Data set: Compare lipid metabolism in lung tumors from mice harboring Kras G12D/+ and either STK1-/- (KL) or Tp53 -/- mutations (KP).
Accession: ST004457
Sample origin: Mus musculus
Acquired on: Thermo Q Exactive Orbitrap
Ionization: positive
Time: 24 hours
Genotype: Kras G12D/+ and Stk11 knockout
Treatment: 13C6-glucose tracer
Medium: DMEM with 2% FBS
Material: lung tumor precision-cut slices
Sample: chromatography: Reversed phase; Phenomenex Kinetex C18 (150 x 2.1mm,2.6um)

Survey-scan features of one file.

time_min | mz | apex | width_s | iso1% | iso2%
11.10 | 850.592 | 8.2e5 | 5 | 67 | -
11.10 | 536.277 | 7.2e5 | 6 | - | -
11.10 | 712.596 | 6.7e5 | 4 | - | -
11.10 | 826.558 | 6.6e5 | 5 | - | -
11.10 | 867.618 | 6.4e5 | 5 | - | -
11.11 | 1033.733 | 1.6e6 | 5 | 61 | -
11.11 | 852.574 | 1.0e6 | 5 | 62 | -
11.11 | 852.598 | 9.5e5 | 6 | 64 | 73
11.12 | 802.558 | 7.3e5 | 6 | - | -
11.13 | 723.540 | 2.6e6 | 5 | 41 | -
11.13 | 839.554 | 1.3e6 | 6 | - | -
11.13 | 786.527 | 1.2e6 | 16 | - | -
11.13 | 592.528 | 1.0e6 | 4 | - | -
11.13 | 709.584 | 9.1e5 | 5 | - | -
11.13 | 895.569 | 8.0e5 | 7 | 55 | -
11.13 | 707.579 | 7.2e5 | 3 | - | -
11.13 | 635.538 | 7.2e5 | 4 | - | -
11.14 | 589.518 | 3.7e6 | 5 | 36 | -
11.14 | 1024.677 | 2.9e6 | 5 | 55 | 22
11.14 | 1229.772 | 1.9e6 | 4 | 52 | -
11.14 | 715.604 | 1.8e6 | 5 | 30 | 32
11.14 | 792.543 | 1.7e6 | 4 | - | -
11.14 | 799.547 | 1.6e6 | 4 | 53 | -
11.14 | 711.592 | 1.6e6 | 5 | - | -
11.14 | 778.558 | 1.4e6 | 5 | 45 | -
11.14 | 869.624 | 1.0e6 | 5 | 45 | 70
11.14 | 761.532 | 1.0e6 | 6 | - | -
11.14 | 736.583 | 8.9e5 | 5 | - | -
11.14 | 1042.737 | 6.6e5 | 4 | - | -
11.15 | 716.521 | 2.2e6 | 10 | - | -
11.15 | 739.527 | 1.1e6 | 9 | - | -
11.15 | 803.540 | 1.0e6 | 9 | - | -
11.15 | 530.287 | 8.3e5 | 4 | - | -
11.15 | 570.310 | 6.5e5 | 4 | - | -
11.15 | 769.548 | 2.8e6 | 5 | 44 | -
11.15 | 679.448 | 2.4e6 | 5 | 51 | -
11.15 | 659.511 | 1.4e6 | 5 | 48 | -
11.15 | 888.594 | 1.1e6 | 5 | 60 | -
11.15 | 512.276 | 9.6e5 | 4 | - | -
11.16 | 726.504 | 3.5e6 | 7 | - | -
11.16 | 768.544 | 1.9e6 | 4 | - | -
11.16 | 583.508 | 9.0e5 | 5 | - | -
11.17 | 587.552 | 1.9e6 | 6 | - | -
11.17 | 735.626 | 1.5e6 | 7 | - | -
11.17 | 597.585 | 1.3e6 | 6 | - | -
11.17 | 1450.084 | 8.8e5 | 4 | 104 | -
11.18 | 729.605 | 5.7e6 | 6 | 56 | 89
11.18 | 767.591 | 2.1e6 | 5 | 55 | 105
11.18 | 604.609 | 2.0e6 | 4 | 46 | -
11.18 | 584.541 | 1.8e6 | 6 | - | -
11.18 | 602.602 | 1.4e6 | 5 | - | -
11.18 | 546.309 | 1.0e6 | 5 | - | -
11.18 | 822.527 | 6.5e5 | 9 | - | -
11.19 | 771.514 | 6.2e6 | 5 | 44 | -
11.19 | 591.565 | 5.0e6 | 6 | - | -
11.19 | 727.598 | 4.6e6 | 6 | - | -
11.19 | 588.555 | 4.1e6 | 5 | - | -
11.19 | 784.618 | 4.1e6 | 5 | 56 | 107
11.19 | 728.602 | 3.6e6 | 6 | - | -
11.19 | 782.611 | 3.0e6 | 5 | 61 | -
11.19 | 788.632 | 2.2e6 | 6 | 25 | 29
11.19 | 765.585 | 1.9e6 | 6 | - | -
11.19 | 586.548 | 1.9e6 | 6 | - | -
11.19 | 1515.079 | 1.4e6 | 4 | 69 | -
11.19 | 777.535 | 1.3e6 | 5 | - | -
11.19 | 598.589 | 1.3e6 | 6 | 55 | -
11.19 | 585.545 | 1.1e6 | 5 | - | -
11.19 | 610.629 | 1.1e6 | 5 | - | -
11.19 | 936.626 | 1.0e6 | 6 | - | -
11.19 | 600.596 | 9.2e5 | 6 | - | -
11.19 | 1518.128 | 8.9e5 | 4 | 79 | 80
11.19 | 784.583 | 7.1e5 | 10 | - | -
11.20 | 596.582 | 5.5e6 | 6 | - | -
11.20 | 677.559 | 4.9e6 | 6 | 39 | -
11.20 | 733.618 | 3.5e6 | 6 | 40 | -
11.20 | 1504.077 | 3.4e6 | 4 | 75 | 58
11.20 | 725.591 | 3.3e6 | 7 | - | -
11.20 | 726.595 | 2.9e6 | 6 | - | -
11.20 | 589.558 | 2.7e6 | 6 | - | -
11.20 | 1459.067 | 2.0e6 | 5 | 93 | 64
11.20 | 606.616 | 1.9e6 | 6 | 56 | -
11.20 | 1408.037 | 1.9e6 | 6 | 76 | 39
11.20 | 780.605 | 1.7e6 | 5 | - | -
11.20 | 781.608 | 1.5e6 | 5 | - | -
11.20 | 608.622 | 1.5e6 | 6 | 43 | -
11.20 | 771.605 | 1.2e6 | 4 | - | -
11.20 | 763.579 | 1.1e6 | 5 | - | -
11.20 | 1411.047 | 1.1e6 | 5 | 63 | -
11.20 | 1514.111 | 8.2e5 | 3 | - | -
11.20 | 1520.040 | 8.1e5 | 3 | 77 | 58
11.20 | 601.598 | 7.0e5 | 5 | - | -
11.20 | 1527.062 | 6.6e5 | 4 | - | -
11.20 | 1474.118 | 6.5e5 | 4 | 91 | -
11.21 | 727.507 | 1.7e6 | 8 | - | -
11.21 | 774.564 | 1.7e6 | 8 | - | -
11.21 | 708.551 | 1.3e6 | 5 | 51 | -
11.21 | 778.597 | 1.0e6 | 5 | 80 | -
11.21 | 603.605 | 8.1e5 | 5 | - | -
11.21 | 796.659 | 7.6e5 | 5 | 69 | 78
11.22 | 764.581 | 8.9e5 | 7 | - | -
11.22 | 774.525 | 7.0e5 | 5 | - | -
11.22 | 814.595 | 6.7e5 | 5 | 62 | -
11.22 | 1612.089 | 6.6e5 | 3 | 72 | -
11.22 | 809.563 | 3.4e6 | 15 | - | -
11.22 | 777.573 | 2.0e6 | 5 | 45 | -
11.22 | 1660.088 | 1.1e6 | 3 | 117 | -
11.22 | 771.562 | 7.5e5 | 3 | - | -
11.23 | 830.553 | 5.9e6 | 8 | 55 | -
11.23 | 914.574 | 3.5e6 | 5 | 49 | 26
11.23 | 833.563 | 2.0e6 | 6 | 41 | -
11.23 | 662.475 | 1.4e6 | 7 | - | -
11.23 | 897.622 | 9.3e5 | 5 | - | -
11.23 | 565.518 | 7.4e5 | 9 | - | -
11.24 | 931.600 | 6.0e6 | 6 | 47 | 25
11.24 | 654.544 | 6.0e6 | 8 | 45 | 20
11.24 | 795.564 | 9.7e5 | 7 | - | -
11.24 | 668.592 | 9.7e5 | 6 | - | -
11.24 | 847.568 | 7.5e5 | 4 | - | -
11.24 | 933.546 | 7.2e5 | 6 | 89 | -
11.24 | 944.644 | 6.4e5 | 3 | 88 | -
11.25 | 733.536 | 2.0e6 | 2 | - | -
11.25 | 1636.088 | 1.9e6 | 5 | 92 | 63
11.25 | 810.566 | 1.6e6 | 10 | - | -
11.25 | 1432.037 | 9.0e5 | 7 | 92 | -
11.25 | 915.627 | 8.3e5 | 7 | - | -
11.25 | 735.543 | 6.7e5 | 2 | - | -
11.25 | 943.640 | 6.6e5 | 4 | - | -
11.26 | 852.553 | 3.8e6 | 5 | 53 | 76
11.26 | 742.568 | 3.6e6 | 4 | - | -
11.26 | 1477.047 | 1.7e6 | 4 | 86 | 55
11.26 | 637.567 | 1.4e6 | 5 | - | -
11.26 | 737.551 | 1.2e6 | 5 | - | -
11.26 | 1615.081 | 9.6e5 | 6 | 60 | -
11.26 | 900.607 | 8.6e5 | 5 | - | -
11.26 | 824.600 | 7.3e5 | 3 | - | -
11.26 | 1592.083 | 6.5e5 | 5 | - | -
11.27 | 743.571 | 4.7e6 | 5 | 55 | 97
11.27 | 741.564 | 4.4e6 | 5 | - | -
11.27 | 642.584 | 2.8e6 | 6 | - | -
11.27 | 738.554 | 2.2e6 | 4 | - | -
11.27 | 641.581 | 2.0e6 | 7 | - | -
11.27 | 640.577 | 1.9e6 | 6 | - | -
11.27 | 919.640 | 1.6e6 | 5 | 77 | 86
11.27 | 975.819 | 1.5e6 | 54 | - | -
11.27 | 1791.147 | 1.0e6 | 4 | 103 | 58
11.27 | 1000.832 | 6.8e5 | 6 | - | -
11.27 | 636.564 | 6.7e5 | 5 | - | -
11.28 | 883.600 | 4.3e6 | 6 | 47 | 31
11.28 | 870.754 | 4.1e6 | 70 | 69 | 23
11.28 | 1774.120 | 3.6e6 | 4 | 112 | 81
11.28 | 740.561 | 2.9e6 | 5 | - | -
11.28 | 971.784 | 2.8e6 | 31 | - | -
11.28 | 739.558 | 2.7e6 | 5 | - | -
11.28 | 913.620 | 1.9e6 | 5 | 63 | -
11.28 | 918.637 | 1.6e6 | 5 | - | -
11.28 | 747.585 | 1.6e6 | 4 | - | -
11.28 | 1750.120 | 1.6e6 | 4 | 89 | 45
11.28 | 646.598 | 1.6e6 | 7 | 44 | 38
11.28 | 896.594 | 1.5e6 | 7 | 68 | 45
11.28 | 902.614 | 1.5e6 | 4 | 92 | -
11.28 | 1753.131 | 1.3e6 | 4 | - | -
11.28 | 923.654 | 1.2e6 | 7 | 41 | -
11.28 | 617.581 | 1.1e6 | 3 | - | -
11.28 | 736.549 | 1.1e6 | 5 | - | -
11.28 | 822.564 | 1.0e6 | 4 | 51 | -
11.28 | 734.568 | 8.9e5 | 5 | 48 | -
11.28 | 1662.100 | 7.5e5 | 9 | 106 | -
11.28 | 635.561 | 7.4e5 | 5 | - | -
11.29 | 909.545 | 4.6e6 | 6 | 49 | -
11.29 | 693.600 | 3.9e6 | 4 | 42 | -
11.29 | 866.573 | 3.7e6 | 7 | 55 | -
11.29 | 809.605 | 2.8e6 | 5 | 38 | -
11.29 | 644.591 | 2.7e6 | 5 | - | -
11.29 | 643.587 | 2.3e6 | 6 | - | -
11.29 | 639.574 | 1.9e6 | 5 | - | -
11.29 | 645.594 | 1.8e6 | 5 | - | -
11.29 | 931.793 | 1.8e6 | 44 | - | -
11.29 | 952.823 | 1.4e6 | 6 | - | -
11.29 | 917.634 | 1.3e6 | 5 | - | -
11.29 | 638.571 | 1.2e6 | 6 | - | -
11.29 | 901.610 | 1.2e6 | 5 | - | -
11.29 | 916.630 | 1.2e6 | 6 | - | -
11.29 | 583.323 | 1.1e6 | 7 | - | -
11.29 | 856.568 | 1.0e6 | 9 | 66 | -
11.29 | 929.835 | 7.6e5 | 28 | - | -
11.29 | 930.847 | 7.6e5 | 12 | 67 | -
11.29 | 984.894 | 7.5e5 | 30 | - | -
11.29 | 603.292 | 6.8e5 | 4 | - | -
11.29 | 882.781 | 6.5e5 | 3 | - | -
11.29 | 620.565 | 5.3e6 | 5 | 34 | -
11.29 | 832.568 | 1.9e6 | 8 | - | -
11.29 | 675.589 | 1.5e6 | 4 | 49 | -
11.29 | 899.604 | 1.3e6 | 4 | - | -
11.29 | 827.663 | 7.5e5 | 7 | - | -
11.30 | 787.567 | 2.6e6 | 5 | 80 | -
11.30 | 757.627 | 1.4e6 | 5 | 60 | 78
11.30 | 750.504 | 1.2e6 | 6 | 47 | -
11.30 | 795.594 | 1.2e6 | 4 | - | -
11.30 | 755.620 | 1.1e6 | 5 | - | -
11.30 | 712.527 | 1.0e6 | 4 | - | -
